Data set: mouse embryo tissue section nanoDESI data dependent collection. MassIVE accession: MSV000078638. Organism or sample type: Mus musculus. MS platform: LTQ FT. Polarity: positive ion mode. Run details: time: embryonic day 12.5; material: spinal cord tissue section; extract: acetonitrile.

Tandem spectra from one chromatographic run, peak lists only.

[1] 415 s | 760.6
- strong [> 20 %]: 351.2, 635.2, 636.2, 637.3, 699.5, 700.3, 701.4
- weak [≤ 20 %]: 455.3, 475.5, 495.4, 496.3, 503.2, 504.2, 505.4, 554.1, 576.2, 577.3, 599.6, 619.4, 717.3, 741.5, 742.5

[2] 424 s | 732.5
- strong [> 20 %]: 671.4, 672.4, 673.3
- weak [≤ 20 %]: 389.3, 405.2, 406.2, 447.0, 447.7, 475.3, 478.2, 489.5, 531.3, 547.5, 548.5, 549.3, 591.5, 607.4, 608.4, 644.3, 674.3, 713.4, 714.5

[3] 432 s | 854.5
- strong [> 20 %]: 671.5, 793.3, 794.4, 795.4
- weak [≤ 20 %]: 597.4, 669.4, 670.6, 672.5, 796.4

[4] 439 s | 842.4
- strong [> 20 %]: 781.4, 782.6, 783.4, 784.4
- weak [≤ 20 %]: 585.3, 658.6, 659.3, 660.4

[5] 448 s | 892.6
- strong [> 20 %]: 780.5, 832.5, 833.3, 834.3
- weak [≤ 20 %]: 690.3, 708.6, 709.3, 710.4, 719.2, 728.4, 733.3, 744.5, 754.6, 779.3, 781.5, 818.6, 824.6, 831.4

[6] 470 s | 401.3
- strong [> 20 %]: 311.3, 341.2
- weak [≤ 20 %]: 137.3, 144.1, 150.8, 238.7, 239.3, 263.5, 270.2, 328.3, 342.2, 369.4, 382.1, 383.3, 384.2

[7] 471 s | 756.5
- strong [> 20 %]: 572.4, 696.4, 697.3
- weak [≤ 20 %]: 550.5, 571.4, 573.5, 695.5

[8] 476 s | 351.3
- strong [> 20 %]: 194.3, 275.1, 279.3, 290.1, 291.6, 292.3, 324.3, 333.3
- weak [≤ 20 %]: 207.0, 210.2, 224.3, 233.1, 235.1, 248.8, 249.5, 252.4, 276.8, 305.3, 306.2, 307.2, 332.2, 334.1

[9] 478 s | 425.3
- strong [> 20 %]: 236.4, 237.1, 265.1, 266.1, 282.2
- weak [≤ 20 %]: 157.1, 163.3, 238.1, 241.1, 245.3, 247.2, 255.2, 262.9, 267.3, 269.2, 283.3, 297.1, 310.0, 311.1, 365.2, 367.2, 378.1

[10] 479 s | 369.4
- strong [> 20 %]: 175.2, 243.1, 259.3, 308.1, 309.2, 350.0, 351.1
- weak [≤ 20 %]: 147.2, 149.3, 161.3, 189.2, 209.1, 210.1, 219.2, 233.2, 257.4, 264.6, 273.3, 287.3, 310.5, 311.3, 337.4

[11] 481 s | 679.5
- strong [> 20 %]: 367.2, 423.3, 618.4, 619.4, 620.4, 621.5, 633.5, 661.3
- weak [≤ 20 %]: 349.4, 381.4, 408.3, 433.5, 462.4, 463.4, 491.5, 492.4, 505.5, 566.3, 632.1, 634.5, 635.3, 660.1

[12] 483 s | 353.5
- strong [> 20 %]: 292.2, 335.2
- weak [≤ 20 %]: 180.1, 194.2, 206.7, 249.2, 250.4, 252.2, 264.5, 265.2, 274.9, 282.1, 290.3, 293.2, 294.4, 295.4, 306.2, 308.4, 317.2, 321.1, 334.2
